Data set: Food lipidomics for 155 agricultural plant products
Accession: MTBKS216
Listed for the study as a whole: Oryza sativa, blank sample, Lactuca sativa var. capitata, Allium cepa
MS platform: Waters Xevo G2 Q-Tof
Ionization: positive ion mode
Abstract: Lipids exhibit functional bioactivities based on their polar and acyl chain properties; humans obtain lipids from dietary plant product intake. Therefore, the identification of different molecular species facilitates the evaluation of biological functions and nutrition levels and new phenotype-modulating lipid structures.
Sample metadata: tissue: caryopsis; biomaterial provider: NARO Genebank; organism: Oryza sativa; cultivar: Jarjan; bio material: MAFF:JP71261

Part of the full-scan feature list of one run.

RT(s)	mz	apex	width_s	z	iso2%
619	894.8500	7.4e2	6	1	-
620	972.8872	1.6e3	15	-	-
620	428.3744	9.3e2	5	-	-
620	195.1187	7.2e2	19	-	-
621	874.7842	9.6e2	11	1	-
621	371.3230	7.3e2	5	-	-
621	157.1333	6.1e2	8	-	-
622	980.8098	1.5e3	6	1	-
622	1029.9145	1.0e3	6	1	-
622	1074.9690	6.4e2	5	1	-
624	171.1500	1.1e3	7	-	-
624	227.1258	8.4e2	7	-	-
624	157.0922	6.8e2	3	-	-
624	171.1021	6.8e2	4	-	-
624	117.0913	6.1e2	13	-	-
625	902.8080	1.2e3	6	-	-
626	898.7836	7.1e2	4	-	-
627	211.1339	1.1e3	21	-	-
627	123.0813	7.2e2	3	-	-
627	1055.9288	6.0e2	9	-	-
628	427.3699	1.7e3	3	-	-
628	876.8001	1.5e3	4	-	-
628	169.0839	9.2e2	6	-	-
628	973.9029	7.1e2	4	-	-
629	420.3171	1.4e3	9	-	-
629	998.9154	1.4e3	5	-	-
629	211.1310	1.1e3	2	-	-
629	444.4034	7.2e2	7	-	-
629	244.1549	6.1e2	7	-	-
629	1012.9280	1.1e3	7	-	-
630	1059.0022	1.3e3	3	1	24
630	1013.9099	7.5e2	5	-	-
630	157.0840	6.7e2	4	-	-
630	1027.9734	6.3e2	4	-	-
630	255.1593	8.0e2	6	-	-
630	151.0965	7.7e2	16	-	-
630	1054.9413	7.0e2	3	-	-
631	1100.9775	1.1e3	6	1	-
631	171.1456	8.4e2	6	-	-
631	988.9007	1.5e3	4	-	-
631	167.1082	1.1e3	5	-	-
631	293.1750	7.2e2	4	-	-
631	903.8141	6.1e2	5	-	-
632	850.7874	6.5e2	10	-	-
632	227.1286	1.3e3	15	-	-
632	441.2986	6.0e2	4	-	-
632	157.0909	5.9e2	3	-	-
633	951.8244	1.1e3	5	-	-
633	1016.9227	6.0e2	3	-	-
633	399.3448	1.3e3	19	-	-
634	1013.9269	7.4e2	12	-	-
634	877.7933	6.4e2	3	-	-
635	1014.9234	9.5e2	7	1	-
636	913.7907	9.8e2	3	-	-
636	913.8323	8.7e2	8	-	-
636	155.1068	8.7e2	11	-	-
636	229.1492	6.5e2	4	-	-
637	949.8945	1.3e3	10	1	-
638	1004.9342	1.2e3	4	1	43
638	427.3646	1.2e3	7	-	-
638	371.3158	8.9e2	21	-	-
639	1011.9032	1.1e3	7	-	-
639	227.1235	7.5e2	7	-	-
639	956.8123	1.5e3	8	-	-
639	955.8204	1.4e3	8	-	-
639	1050.9419	1.3e3	7	1	31
639	1004.9139	1.1e3	11	-	-
639	938.9108	1.1e3	6	-	-
639	923.8449	8.1e2	6	-	-
639	444.4010	7.8e2	11	-	-
640	237.1719	7.0e2	11	-	-
641	228.1968	1.6e3	8	-	-
641	182.1916	7.0e2	4	-	-
642	422.2824	9.2e2	7	-	-
642	990.9284	8.8e2	4	-	-
642	157.0842	7.7e2	9	-	-
642	102.0923	7.0e2	11	-	-
643	103.1135	1.4e3	9	-	-
643	900.8013	1.2e3	11	-	-
643	205.0882	7.9e2	4	-	-
643	1004.9484	7.6e2	7	-	-
643	898.7834	7.0e2	3	-	-
643	902.8120	6.7e2	10	-	-
643	872.7686	6.0e2	15	-	-
644	1030.9366	1.5e3	11	-	-
644	960.7287	8.6e2	5	1	-
644	1031.9621	6.3e2	7	-	-
644	874.8006	5.9e2	9	1	-
645	1034.9241	7.7e2	6	-	-
645	449.3372	1.2e3	5	-	-
645	171.1506	1.1e3	3	-	-
645	241.1455	6.1e2	2	-	-
646	876.8021	6.3e2	9	-	-
647	983.8205	9.0e2	8	-	-
647	117.0933	7.3e2	7	-	-
648	1076.9807	1.3e3	8	-	-
648	900.7851	8.4e2	14	-	-
648	1044.9548	6.7e2	4	-	-
649	114.0904	9.4e2	4	-	-
649	209.1152	6.7e2	4	-	-
649	1091.0037	6.7e2	4	-	-
649	1102.9894	9.6e2	5	-	-
649	922.8685	9.1e2	10	1	-
649	444.4100	6.8e2	5	-	-
650	279.1627	1.4e3	7	-	-
650	987.7301	1.2e3	5	-	-
650	1009.8483	1.1e3	7	-	-
650	129.1049	1.1e3	10	-	-
650	399.3530	7.7e2	10	-	-
650	205.0864	7.1e2	9	-	-
650	449.3308	6.5e2	6	-	-
652	1000.9139	1.1e3	12	-	-
652	151.0996	9.7e2	16	-	-
652	1057.9333	9.6e2	7	1	-
652	1056.9331	8.2e2	4	-	-
653	399.3347	1.0e3	6	-	-
653	1103.0018	8.0e2	4	-	-
653	1015.9368	7.6e2	8	-	-
653	195.1228	7.5e2	9	-	-
653	1056.9751	6.6e2	8	-	-
653	229.1460	6.0e2	14	-	-
653	183.1080	5.9e2	3	-	-
654	185.1194	7.0e2	3	-	-
654	1008.8304	9.7e2	3	-	-
654	211.1346	6.7e2	16	-	-
654	444.4053	6.2e2	4	-	-
655	327.0089	7.4e2	5	-	-
656	951.8992	7.6e2	3	-	-
656	980.8932	6.8e2	2	-	-
656	1015.9506	1.1e3	4	1	-
656	902.8134	7.9e2	6	-	-
657	953.8526	1.2e3	2	-	-
657	449.3428	9.3e2	4	-	-
657	427.3666	1.1e3	4	-	-
657	237.1504	6.0e2	3	-	-
657	171.1011	9.9e2	4	-	-
657	874.7864	8.4e2	1	-	-
657	1038.9354	6.9e2	7	-	-
657	267.1831	6.8e2	1	-	-
657	850.7804	5.9e2	9	-	-
658	207.1578	9.3e2	2	-	-
658	1038.9535	7.3e2	3	-	-
658	979.8723	1.0e3	2	-	-
658	190.9588	1.8e3	12	-	-
658	1015.9271	1.7e3	4	-	-
658	199.1706	9.8e2	2	-	-
658	213.1106	7.3e2	6	-	-
658	253.1792	6.8e2	6	-	-
658	902.8029	6.4e2	7	-	-
658	1053.9531	1.3e3	4	1	54
658	255.1564	1.1e3	5	-	-
658	413.2675	6.1e2	4	-	-
659	901.7959	6.9e2	5	-	-
659	205.0858	5.9e2	3	-	-
660	227.1293	1.3e3	5	-	-
660	444.4035	9.8e2	3	-	-
660	151.0955	9.0e2	5	-	-
660	167.1059	8.4e2	2	-	-
660	195.1253	7.7e2	5	-	-
661	876.7856	6.0e2	7	-	-
661	205.0890	9.1e2	2	-	-
661	198.1857	9.0e2	3	-	-
661	441.2959	8.4e2	4	-	-
661	420.3194	1.7e3	11	-	-
661	1017.8871	1.3e3	3	1	25
661	979.8470	7.9e2	4	-	-
661	1015.9034	7.3e2	2	-	-
661	449.3355	1.2e3	6	-	-
661	1001.8996	1.0e3	2	-	-
661	980.8702	7.2e2	3	-	-
661	1017.8572	6.3e2	2	-	-
661	199.1739	5.9e2	3	-	-
662	427.3755	1.6e3	4	-	-
662	188.9597	1.6e3	17	-	-
662	979.8911	6.0e2	5	-	-
663	1015.9432	1.3e3	4	-	-
663	1015.9304	1.7e3	2	-	-
663	371.3138	1.1e3	6	-	-
663	872.7652	8.4e2	3	-	-
663	114.0929	6.4e2	6	-	-
663	139.0440	6.3e2	4	-	-
663	183.1022	1.1e3	16	-	-
663	199.1695	9.4e2	3	-	-
663	157.0878	8.1e2	3	-	-
663	205.0854	6.7e2	11	-	-
663	399.3487	1.1e3	9	-	-
663	1054.9474	7.5e2	3	-	-
663	293.1973	7.0e2	5	-	-
664	169.0873	1.1e3	7	-	-
664	903.7969	8.3e2	1	-	-
664	139.0778	7.2e2	1	-	-
664	171.1508	1.1e3	8	-	-
664	102.0924	8.3e2	2	-	-
664	129.0976	7.3e2	3	-	-
664	1016.9301	6.5e2	3	-	-
664	227.2044	6.0e2	2	-	-
664	420.3167	1.4e3	2	1	-
664	964.8996	7.2e2	2	-	-
664	1017.8897	6.3e2	1	-	-
664	874.7870	7.6e2	6	-	-
664	980.8547	6.0e2	2	-	-
665	201.1095	8.5e2	1	-	-
665	876.7989	6.5e2	8	-	-
665	227.1287	9.2e2	2	-	-
665	399.3426	1.3e3	8	-	-
665	1014.8965	7.3e2	1	-	-
665	171.1008	6.6e2	4	-	-
665	427.3796	1.7e3	6	-	-
665	1002.9299	1.5e3	5	-	-
665	1013.9327	1.2e3	2	-	-
665	444.4005	8.5e2	4	-	-
665	1017.9126	6.8e2	3	-	-
666	874.7727	7.2e2	7	-	-
666	1041.9356	6.1e2	3	-	-
666	413.2617	5.9e2	6	-	-
666	228.1997	1.8e3	7	-	-
666	195.1242	9.5e2	3	-	-
666	179.1057	8.5e2	2	-	-
666	428.3817	8.1e2	4	-	-
666	211.1362	7.3e2	2	-	-
666	900.8084	6.5e2	8	-	-
668	977.9407	1.2e3	9	-	-
668	978.9251	1.0e3	6	-	-
668	976.9250	1.5e3	10	-	-
668	102.0948	6.0e2	7	-	-
669	449.3406	1.0e3	11	-	-
669	942.8767	9.0e2	4	-	-
669	103.1162	7.9e2	7	-	-
669	205.0887	7.7e2	17	-	-
669	193.1195	6.2e2	5	-	-
670	420.3208	1.5e3	9	-	-
670	1032.9481	1.1e3	5	1	-
670	1127.0572	9.3e2	3	1	-
670	1078.9791	5.9e2	7	1	-
671	1078.9984	6.9e2	6	1	-
672	983.8305	1.4e3	8	1	37
672	485.4409	6.1e2	8	-	-
674	1031.9593	1.7e3	5	-	-
674	1044.9695	6.9e2	7	-	-
675	1059.9784	1.3e3	5	-	-
675	1031.9885	1.0e3	7	-	-
675	1105.0146	9.3e2	9	1	-
675	371.3211	6.4e2	7	-	-
676	1044.9358	7.6e2	6	-	-
676	167.0364	6.0e2	11	-	-
677	183.1054	7.7e2	5	-	-
677	211.1346	6.6e2	7	-	-
677	427.3758	1.7e3	5	-	-
677	992.9188	8.3e2	6	-	-
677	229.1480	7.0e2	11	-	-
677	169.0891	6.5e2	9	-	-
678	188.9593	1.3e3	15	-	-
678	1058.9426	7.1e2	5	-	-
678	215.1245	6.1e2	3	-	-
679	227.1295	1.0e3	22	-	-
679	171.1485	8.9e2	20	-	-
679	167.1068	6.5e2	3	-	-
679	1002.9344	1.4e3	3	-	-
679	371.3149	7.6e2	4	-	-
679	183.1015	6.7e2	4	-	-
679	302.2028	6.5e2	4	-	-
679	874.7694	6.4e2	4	-	-
680	225.1126	5.9e2	10	-	-
680	399.3437	1.2e3	12	-	-
680	449.3288	1.1e3	2	-	-
680	117.0912	7.9e2	2	-	-
681	288.1853	6.7e2	4	-	-
682	251.1897	1.5e3	4	-	-
682	399.3491	1.3e3	6	-	-
682	413.2685	9.7e2	8	-	-
683	207.1582	7.3e2	7	-	-
683	477.3667	7.3e2	7	-	-
683	1040.9566	6.5e2	5	-	-
683	211.1359	6.5e2	6	-	-
684	183.1059	1.0e3	3	-	-
685	193.1441	9.9e2	21	-	-
685	444.4044	7.7e2	14	-	-
685	1036.8529	9.1e2	3	-	-
686	1055.9669	1.4e3	8	1	-
686	101.0610	7.8e2	7	-	-
686	239.1254	6.3e2	2	-	-
686	1040.9391	6.3e2	2	-	-
687	279.1582	1.8e3	10	-	-
687	1019.8873	1.4e3	7	1	43
687	169.0836	1.1e3	6	-	-
687	237.1525	6.7e2	4	-	-
688	977.9096	1.6e3	3	-	-
688	449.3420	6.7e2	7	-	-
688	399.3389	1.1e3	2	-	-
688	187.1000	8.9e2	3	-	-
688	225.1874	6.7e2	3	-	-
688	269.2477	6.2e2	4	-	-
688	978.8963	1.1e3	2	-	-
688	169.0865	1.0e3	13	-	-
689	128.1093	9.5e2	2	-	-
689	193.1436	9.7e2	4	-	-
689	279.1663	1.2e3	2	-	-
689	371.3104	9.9e2	4	-	-
689	420.3223	1.2e3	11	-	-
689	117.0909	6.5e2	4	-	-
689	183.0962	6.2e2	2	-	-
690	428.3809	6.4e2	12	-	-
690	1004.9292	1.1e3	3	-	-
690	195.1218	7.3e2	1	-	-
690	982.8879	6.0e2	3	-	-
691	151.0982	9.4e2	8	-	-
691	338.3433	8.0e2	3	-	-
691	413.2637	6.9e2	2	-	-
691	150.0283	5.9e2	2	-	-
691	420.3185	1.3e3	5	-	-
692	449.3337	9.4e2	2	-	-
692	185.1186	6.6e2	2	-	-
692	211.1358	8.6e2	4	-	-
692	129.1039	1.6e3	21	-	-
692	1004.9414	1.4e3	7	-	-
692	171.1492	1.1e3	5	-	-
692	139.0473	7.4e2	3	-	-
692	237.1689	1.7e3	1	-	-
692	193.1455	1.3e3	3	-	-
693	1014.9431	1.0e3	1	-	-
693	876.8021	8.1e2	6	-	-
693	207.1723	8.4e2	1	-	-
693	1015.9317	6.5e2	2	-	-
693	227.1297	1.2e3	6	-	-
693	195.0980	9.7e2	2	-	-
693	211.1317	8.2e2	10	-	-
693	1005.9548	6.6e2	2	-	-
693	260.1470	6.3e2	2	-	-
694	1007.8827	9.2e2	3	-	-
694	1044.9644	6.3e2	2	-	-
694	444.4119	7.3e2	2	-	-
694	393.2928	6.1e2	3	-	-
694	195.1198	7.2e2	2	-	-
694	876.7844	6.3e2	4	-	-
694	429.3771	7.4e2	4	-	-
694	156.1122	6.0e2	3	-	-
695	977.9383	7.3e2	1	-	-
695	902.8278	6.3e2	3	-	-
695	1043.9486	6.2e2	3	-	-
695	272.1511	5.9e2	2	-	-
695	102.0925	7.9e2	4	-	-
696	251.1857	1.6e3	2	-	-
696	205.0859	9.5e2	7	-	-
696	517.2870	6.6e2	2	-	-
697	193.1430	9.5e2	3	-	-
697	338.3423	6.8e2	3	-	-
697	449.3372	7.6e2	6	-	-
697	450.3387	7.0e2	3	-	-
697	171.1021	6.5e2	4	-	-
697	123.0800	7.2e2	2	-	-
697	252.1930	6.9e2	1	-	-
697	1004.9574	9.3e2	1	-	-
697	183.1011	7.8e2	3	-	-
698	371.3147	1.2e3	11	-	-
698	413.2583	7.8e2	3	-	-
698	246.1643	6.1e2	2	-	-
698	280.1603	7.8e2	1	-	-
698	171.1465	1.1e3	5	-	-
699	227.1260	9.4e2	2	-	-
699	328.2557	9.2e2	2	-	-
699	183.1043	8.2e2	3	-	-
699	139.1109	6.9e2	3	-	-
699	1002.9289	1.4e3	3	-	-
699	207.1615	6.9e2	6	-	-
699	293.1740	6.8e2	5	-	-
699	211.0993	7.2e2	2	-	-
700	151.0971	1.2e3	11	-	-
700	193.1393	1.4e3	3	-	-
700	327.0057	9.1e2	1	-	-
700	237.1720	8.1e2	4	-	-
700	199.1747	7.9e2	2	-	-
700	207.1582	7.2e2	3	-	-
700	123.0822	6.5e2	3	-	-
700	188.9511	9.6e2	3	-	-
700	195.0995	6.0e2	1	-	-
701	227.1306	1.1e3	3	-	-
701	393.2891	1.4e3	3	-	-
701	399.3471	1.3e3	3	-	-
701	139.0478	8.2e2	1	-	-
701	183.0994	7.8e2	6	-	-
702	190.9587	1.4e3	23	-	-
702	119.0888	6.9e2	5	-	-
702	185.1212	6.6e2	2	-	-
702	420.3166	1.7e3	19	1	-
702	117.0916	6.9e2	3	-	-
702	229.1454	6.5e2	4	-	-
702	211.1334	9.5e2	4	-	-
702	213.1102	8.7e2	2	-	-
703	444.3956	6.4e2	2	-	-
703	241.1474	8.6e2	2	-	-
703	129.0979	6.4e2	1	-	-
703	413.2673	8.1e2	5	-	-
703	125.1104	6.3e2	1	-	-
703	293.1884	7.8e2	5	-	-
704	193.1450	1.1e3	10	-	-
704	393.2949	8.7e2	2	-	-
704	327.0692	6.3e2	2	-	-
705	279.1564	1.7e3	2	-	-
705	1011.8674	1.1e3	2	-	-
705	163.1317	1.0e3	2	-	-
